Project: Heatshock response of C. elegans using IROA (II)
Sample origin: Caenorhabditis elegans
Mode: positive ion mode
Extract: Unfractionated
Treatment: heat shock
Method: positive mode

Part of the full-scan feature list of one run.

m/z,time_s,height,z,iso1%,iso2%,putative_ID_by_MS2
161.9696,1,1.1e7,-,-,-,
141.9587,2,2.0e8,1,3,-,
159.9692,2,1.2e8,-,-,-,
118.9427,2,5.3e7,1,1,1,
113.9638,2,4.5e7,1,2,2,
136.9533,2,4.5e7,-,-,-,
182.9852,2,3.3e7,1,5,38,
287.8887,2,1.4e7,-,-,-,
139.9634,2,1.3e7,1,3,8,
160.9895,2,1.2e7,1,3,-,
202.0161,2,1.0e7,-,-,-,
84.0808,5,5.0e7,1,6,-,
84.0808,7,4.4e7,1,7,-,
100.0757,10,1.6e7,-,-,-,
84.0808,15,4.6e7,-,-,-,
84.0808,21,4.5e7,-,-,-,
100.0757,22,1.5e7,-,-,-,
84.0808,40,4.9e7,-,-,-,C5H10N+
100.0757,40,1.5e7,-,-,-,
76.0942,44,3.5e7,-,-,-,
93.1208,44,3.1e7,-,-,-,
89.1073,44,2.9e7,-,-,-,
72.0808,44,2.5e7,-,-,-,
148.1718,45,4.4e7,-,-,-,
129.1387,45,3.8e7,1,13,7,
149.1753,45,3.4e7,-,-,-,
136.1622,45,2.3e7,-,-,-,
112.1121,45,1.4e7,-,-,-,
119.1356,45,1.1e7,-,-,-,
133.0972,45,1.1e7,-,-,-,
135.1588,45,1.0e7,-,-,-,
146.1653,47,5.9e8,-,-,-,spermidine; C7H19N3 [M+H]+
153.1885,47,4.9e8,1,0,-,
152.1853,47,2.1e8,-,-,-,
147.1685,47,2.1e8,-,-,-,
147.1129,47,1.0e8,-,-,-,
151.1820,47,8.2e7,-,-,-,
153.1330,47,7.4e7,-,-,-,
150.1787,47,4.3e7,-,-,-,
148.1161,47,3.3e7,-,-,-,
130.0864,47,3.0e7,-,-,-,
136.1065,47,1.6e7,-,-,-,
90.9766,47,1.5e7,-,-,-,
168.1472,49,7.2e7,-,-,-,
175.1707,49,5.1e7,-,-,-,
90.9767,49,3.8e7,-,-,-,
226.9515,49,3.7e7,1,3,-,
169.1505,49,2.5e7,1,19,17,
174.1674,49,2.3e7,-,-,-,
169.0948,49,1.8e7,-,-,-,
158.9641,49,1.6e7,-,-,-,
191.0768,49,1.2e7,-,-,-,
175.1150,49,1.1e7,-,-,-,
122.9246,50,5.9e7,-,-,-,
242.9255,50,3.8e7,-,-,-,
258.8994,50,2.5e7,-,-,-,
184.1212,50,1.5e7,-,-,-,
106.9507,50,1.4e7,-,-,-,
191.1446,50,1.2e7,-,-,-,
190.9120,50,1.0e7,-,-,-,
274.8733,51,1.0e7,-,-,-,
175.1191,52,3.5e8,-,-,-,Arginine; C6H14N4O2 [M+H]+
181.1391,52,2.0e8,-,-,-,
176.1224,52,1.1e8,1,16,6,
180.1358,52,7.6e7,-,-,-,
158.1653,52,6.4e7,-,-,-,
165.1888,52,5.1e7,-,-,-,
112.0370,52,3.5e7,-,-,-,
206.0554,52,3.5e7,-,-,-,
180.1471,52,2.6e7,-,-,-,
211.0722,52,2.5e7,-,-,-,
159.1686,52,2.4e7,-,-,-,
222.0293,52,2.4e7,1,26,7,
179.1325,52,2.3e7,-,-,-,
164.1855,52,2.3e7,-,-,-,
187.1707,52,1.9e7,-,-,-,
227.0460,52,1.8e7,-,-,-,
115.0471,52,1.6e7,-,-,-,
210.0688,52,1.5e7,-,-,-,
160.1778,52,1.2e7,-,-,-,
156.1497,52,1.0e7,-,-,-,
167.2014,52,1.0e7,-,-,-,
207.0587,52,9.7e6,-,-,-,
226.0427,52,9.6e6,-,-,-,
188.1759,52,9.3e6,-,-,-,
163.1731,52,9.2e6,-,-,-,
90.0550,53,4.6e8,-,-,-,
109.1239,53,3.8e8,-,-,-,
108.1205,53,2.0e8,-,-,-,
91.0584,53,9.6e7,1,3,-,
280.0921,53,8.7e7,-,-,-,
296.0661,53,8.0e7,-,-,-,
92.0617,53,7.4e7,-,-,-,
184.0734,53,7.3e7,-,-,-,Phosphocholine; C5H15NO4P [M]+
107.1172,53,6.0e7,-,-,-,
189.0902,53,4.9e7,-,-,-,
288.1189,53,4.1e7,-,-,-,
287.1155,53,3.9e7,-,-,-,
304.0928,53,3.8e7,-,-,-,
281.0954,53,3.3e7,1,16,-,
303.0895,53,3.3e7,-,-,-,
188.0868,53,3.0e7,-,-,-,
156.0769,53,2.4e7,-,-,-,
162.0970,53,2.2e7,-,-,-,
185.0768,53,2.0e7,1,18,-,
286.1122,53,1.6e7,-,-,-,
285.1088,53,1.1e7,-,-,-,
258.1102,54,5.4e8,-,-,-,C8H21NO6P+
266.1369,54,2.7e8,-,-,-,
265.1336,54,2.3e8,-,-,-,
259.1135,54,2.1e8,1,18,-,
264.1302,54,1.1e8,-,-,-,
226.2028,54,6.0e7,1,19,-,
263.1269,54,6.0e7,-,-,-,
221.1860,54,5.9e7,-,-,-,
225.1994,54,3.3e7,-,-,-,
131.0533,54,3.2e7,-,-,-,
222.1893,54,2.4e7,1,27,-,
170.0424,54,2.3e7,-,-,-,
262.1236,54,2.2e7,-,-,-,
147.0765,54,2.0e7,-,-,-,
124.0790,54,1.6e7,-,-,-,
175.0593,54,1.3e7,-,-,-,
230.2162,54,1.3e7,-,-,-,
231.2196,54,1.1e7,-,-,-,
224.1961,54,1.0e7,-,-,-,
118.0863,55,2.1e9,1,16,3,
123.1030,55,8.8e8,-,-,-,
148.0605,55,5.9e8,-,-,-,glutamic acid; C5H9NO4 [M+H]+
122.0997,55,5.1e8,-,-,-,
153.0772,55,3.2e8,-,-,-,
152.0739,55,1.9e8,-,-,-,
149.0639,55,1.6e8,-,-,-,
121.0964,55,1.6e8,-,-,-,
235.1653,55,1.4e8,-,-,-,
130.0500,55,1.3e8,-,-,-,
240.1820,55,1.2e8,-,-,-,
151.0706,55,8.4e7,-,-,-,
239.1786,55,7.1e7,-,-,-,
135.0667,55,4.7e7,-,-,-,
236.1686,55,4.5e7,-,-,-,
140.0683,55,4.3e7,1,14,-,
150.0673,55,4.2e7,-,-,-,
156.0422,55,3.0e7,1,14,-,
245.1988,55,2.3e7,-,-,-,
238.1754,55,2.1e7,-,-,-,
106.0685,55,1.8e7,-,-,-,
145.0851,55,1.8e7,-,-,-,
133.0600,55,1.4e7,-,-,-,
144.0817,55,1.1e7,-,-,-,
161.0590,55,1.0e7,-,-,-,
162.1125,56,2.3e8,-,-,-,
169.1360,56,1.7e8,-,-,-,
168.1327,56,8.6e7,-,-,-,
163.1158,56,8.0e7,1,21,10,
167.1293,56,2.6e7,-,-,-,
189.1347,56,1.5e7,-,-,-,
176.1031,56,1.1e7,-,-,-,
196.1582,56,1.1e7,-,-,-,
132.1133,57,2.7e8,-,-,-,
137.1300,57,1.7e8,-,-,-,
115.0868,57,1.5e8,-,-,-,
120.1034,57,7.0e7,-,-,-,
133.1166,57,6.9e7,1,15,19,
120.0656,57,6.8e7,-,-,-,
136.1267,57,5.1e7,-,-,-,
116.0901,57,4.0e7,1,14,28,
345.0782,57,3.5e7,-,-,-,
123.0757,57,2.5e7,-,-,-,
119.1000,57,2.4e7,-,-,-,
252.1079,57,2.2e7,-,-,-,
258.1280,57,1.7e7,-,-,-,
121.0690,57,1.4e7,-,-,-,
255.1180,57,1.4e7,-,-,-,
181.0333,57,1.3e7,-,-,-,
98.0602,57,1.3e7,-,-,-,
257.1246,57,1.3e7,-,-,-,
185.0467,57,1.2e7,-,-,-,
253.1112,57,1.1e7,-,-,-,
108.0841,58,4.7e7,-,-,-,
104.0707,58,4.6e7,-,-,-,
196.0640,58,3.1e7,-,-,-,
202.0841,58,1.7e7,-,-,-,
163.0648,58,1.5e7,-,-,-,
159.0515,58,1.4e7,-,-,-,
107.0808,58,1.2e7,-,-,-,
105.0741,58,1.1e7,-,-,-,
360.1503,59,2.3e7,-,-,-,
365.1058,59,2.1e7,-,-,-,
371.1873,59,1.5e7,-,-,-,
376.1426,59,1.5e7,-,-,-,
370.1839,59,1.2e7,-,-,-,
361.1538,59,1.2e7,1,31,-,
375.1393,59,1.2e7,-,-,-,
366.1091,59,1.2e7,-,-,-,
372.1907,59,1.1e7,-,-,-,
381.0797,59,1.0e7,-,-,-,
377.1460,59,9.9e6,-,-,-,
369.1806,59,9.8e6,-,-,-,
374.1359,59,9.1e6,-,-,-,
132.1021,61,4.3e7,-,-,-,
138.1222,61,3.4e7,-,-,-,
137.1189,61,1.2e7,-,-,-,
133.1054,61,1.2e7,-,-,-,
175.0716,61,1.2e7,-,-,-,
116.0708,62,1.7e9,-,-,-,
121.0874,62,7.8e8,-,-,-,
117.0740,62,4.4e8,1,2,27,
120.0842,62,3.1e8,-,-,-,
146.1177,62,9.4e7,-,-,-,
118.0774,62,8.4e7,-,-,-,
147.1210,62,3.5e7,-,-,-,
153.1412,62,3.4e7,-,-,-,
70.0653,62,2.9e7,-,-,-,
152.1378,62,2.0e7,-,-,-,
74.0787,62,2.0e7,-,-,-,
122.1191,62,1.3e7,-,-,-,
138.0527,62,1.2e7,-,-,-,
489.1152,62,1.0e7,-,-,-,Citicoline; C14H26N4O11P2 [M+H]+
168.0963,63,3.9e8,-,-,-,
162.0762,63,3.8e8,-,-,-,
167.0930,63,1.4e8,-,-,-,
163.0795,63,1.2e8,1,14,6,
191.1027,63,7.3e7,-,-,-,
144.0657,63,5.6e7,-,-,-,
150.0858,63,5.4e7,-,-,-,
173.0922,63,4.6e7,-,-,-,
198.1262,63,4.6e7,-,-,-,
192.1060,63,2.7e7,-,-,-,
166.0897,63,2.7e7,-,-,-,
180.1156,63,2.7e7,-,-,-,
197.1229,63,2.6e7,-,-,-,
149.0825,63,2.1e7,-,-,-,
145.0690,63,1.7e7,-,-,-,
174.0955,63,1.7e7,-,-,-,
179.1122,63,1.4e7,-,-,-,
196.1195,63,1.1e7,-,-,-,
161.0922,63,1.1e7,-,-,-,
193.1096,63,1.0e7,-,-,-,
134.0270,64,4.7e7,-,-,-,
137.0371,64,4.5e7,-,-,-,
93.0651,64,3.5e7,-,-,-,
128.0707,64,1.5e7,-,-,-,
136.0338,64,1.3e7,-,-,-,
135.0304,64,1.1e7,-,-,-,
203.1502,65,9.6e7,-,-,-,
211.1769,65,7.3e7,-,-,-,
210.1736,65,4.5e7,-,-,-,
204.1536,65,3.9e7,-,-,-,
209.1702,65,1.5e7,-,-,-,
143.0815,65,9.7e6,-,-,-,
365.1053,66,4.8e7,-,-,-,
360.1498,66,3.9e7,-,-,-,
84.0808,66,3.4e7,-,-,-,
315.1297,66,1.7e7,-,-,-,
316.1332,66,1.5e7,-,-,-,
310.1130,66,1.5e7,-,-,-,
381.0792,66,1.4e7,-,-,-,
145.0495,66,1.4e7,1,11,-,
127.0390,66,1.3e7,-,-,-,
314.1264,66,9.5e6,-,-,-,
201.0158,67,1.8e7,1,20,19,
199.0855,67,9.7e6,-,-,-,
93.0651,69,2.3e7,-,-,-,
141.9587,69,1.2e7,-,-,-,
198.0874,72,1.3e9,-,-,-,N-Acetylhistidine; C8H11N3O3 [M+H]+
206.1139,72,1.1e9,1,1,1,
205.1107,72,7.3e8,-,-,-,
199.0907,72,5.5e8,1,23,3,
204.1074,72,2.6e8,-,-,-,
203.1040,72,5.4e7,-,-,-,
115.0881,72,2.5e7,-,-,-,
110.0713,72,2.0e7,-,-,-,
207.1109,72,1.0e7,-,-,-,
180.0767,72,1.0e7,-,-,-,
202.1007,72,9.7e6,-,-,-,
152.0818,72,9.3e6,-,-,-,
90.0550,74,4.5e7,-,-,-,
84.0808,74,4.4e7,-,-,-,
131.1179,74,3.4e7,-,-,-,
135.1313,74,2.4e7,-,-,-,
133.1246,74,1.8e7,-,-,-,
137.1380,74,1.8e7,-,-,-,
132.1213,74,1.3e7,-,-,-,
136.1347,74,9.3e6,-,-,-,
134.1280,74,9.1e6,-,-,-,
118.1226,76,1.7e7,1,7,-,
233.1244,76,1.3e7,-,-,-,
241.1511,76,9.9e6,-,-,-,
76.0941,79,1.1e7,-,-,-,
72.0809,81,4.2e7,-,-,-,
79.0213,82,6.1e7,1,2,5,
73.0842,82,1.1e7,-,-,-,
162.0761,82,9.5e6,-,-,-,
123.1030,83,4.3e8,1,0,-,
118.0863,83,3.6e8,-,-,-,
122.0998,83,1.3e8,-,-,-,
119.0897,83,9.5e7,1,16,22,
76.0943,83,7.3e7,-,-,-,
217.0684,83,1.6e7,-,-,-,
75.0909,83,1.6e7,-,-,-,
72.0809,84,4.4e7,-,-,-,
212.1030,84,1.2e7,-,-,-,
221.1331,84,1.1e7,-,-,-,
212.1129,84,1.0e7,-,-,-,
173.0785,85,1.7e7,-,-,-,
219.0976,86,1.3e7,-,-,-,
115.0755,86,1.3e7,-,-,-,
130.0863,87,1.9e7,-,-,-,
136.1065,87,1.2e7,-,-,-,
84.0808,90,3.9e7,-,-,-,
150.0775,92,2.6e7,-,-,-,
156.0976,92,2.3e7,-,-,-,
124.0394,92,1.5e7,-,-,-,
155.0942,92,9.6e6,-,-,-,
167.0928,93,5.2e7,-,-,-,
168.0990,93,3.0e7,1,7,-,
189.1235,94,6.7e7,-,-,-,
197.1502,94,4.4e7,-,-,-,
190.1268,94,2.9e7,-,-,-,
196.1469,94,2.7e7,-,-,-,
195.1436,94,1.6e7,-,-,-,
159.9692,94,1.4e7,-,-,-,
191.1302,94,1.1e7,1,23,21,
137.1269,95,1.4e7,-,-,-,
130.0976,96,6.5e7,1,18,5,
135.1144,96,3.6e7,-,-,-,
132.1101,96,2.3e7,-,-,-,
131.1011,96,1.7e7,1,15,20,
112.0870,96,1.2e7,-,-,-,
134.1110,96,1.1e7,1,14,-,
141.9587,98,2.5e7,1,3,-,
141.0785,99,1.2e8,-,-,-,
136.0619,99,1.2e8,-,-,-,
84.0809,99,4.1e7,-,-,-,
140.0753,99,3.5e7,-,-,-,
137.0652,99,3.3e7,1,16,17,
146.0924,99,1.1e7,-,-,-,
157.0734,101,2.2e8,-,-,-,
152.0567,101,2.1e8,-,-,-,
156.0701,101,6.6e7,-,-,-,
153.0600,101,5.8e7,1,15,17,
84.0808,101,4.7e7,-,-,-,
213.1532,101,2.1e7,-,-,-,
204.1231,101,1.7e7,-,-,-,Acetylcarnitine; C9H18NO4 [M]+
212.1499,101,1.6e7,-,-,-,
174.0387,101,1.2e7,-,-,-,
179.0554,101,1.2e7,-,-,-,
192.1595,101,9.2e6,-,-,-,
151.0618,102,2.3e7,-,-,-,
155.0751,103,1.1e8,-,-,-,
150.0585,103,8.5e7,-,-,-,Methionine; C5H11NO2S [M+H]+
217.1296,103,4.9e7,-,-,-,
154.0718,103,3.8e7,-,-,-,
225.1564,103,2.5e7,-,-,-,
218.1329,103,2.2e7,-,-,-,
138.0486,103,1.9e7,-,-,-,
223.1497,103,1.7e7,-,-,-,
224.1530,103,1.6e7,-,-,-,
133.0318,103,1.6e7,-,-,-,
219.1363,103,1.4e7,-,-,-,
153.0684,103,9.1e6,-,-,-,
124.0395,104,7.4e8,-,-,-,
130.0595,104,5.8e8,-,-,-,
125.0427,104,2.3e8,1,16,8,
129.0562,104,2.3e8,-,-,-,
128.0529,104,5.5e7,-,-,-,
133.1051,106,4.5e7,1,2,3,
138.1219,106,2.1e7,-,-,-,
289.1507,106,1.2e7,-,-,-,
134.1084,106,1.1e7,-,-,-,
130.0863,107,3.9e8,-,-,-,
135.1030,107,1.5e8,1,1,1,
131.0896,107,1.0e8,-,-,-,
134.0997,107,6.3e7,-,-,-,
133.0964,107,2.6e7,-,-,-,
132.0930,107,1.9e7,-,-,-,
203.1392,111,2.0e7,-,-,-,
212.1692,111,1.1e7,-,-,-,
103.1052,112,1.3e7,1,14,5,
99.0918,112,1.0e7,1,14,22,
348.0705,114,1.1e8,-,-,-,
358.1038,114,9.2e7,-,-,-,
349.0739,114,5.9e7,1,27,5,
357.1005,114,5.8e7,-,-,-,
84.0808,114,4.5e7,-,-,-,
356.0972,114,2.1e7,-,-,-,
355.0939,114,1.1e7,-,-,-,
145.1336,116,2.8e7,-,-,-,
150.1504,116,1.9e7,-,-,-,
149.1470,116,1.2e7,-,-,-,
152.1570,116,1.2e7,-,-,-,
146.1369,116,9.9e6,-,-,-,
139.0503,117,9.5e7,1,1,4,
145.0704,117,6.1e7,-,-,-,
140.0536,117,2.5e7,1,14,3,
144.0671,117,2.1e7,-,-,-,
129.0751,117,1.2e7,-,-,-,
123.0554,119,5.3e7,-,-,-,
129.0755,119,4.6e7,-,-,-,
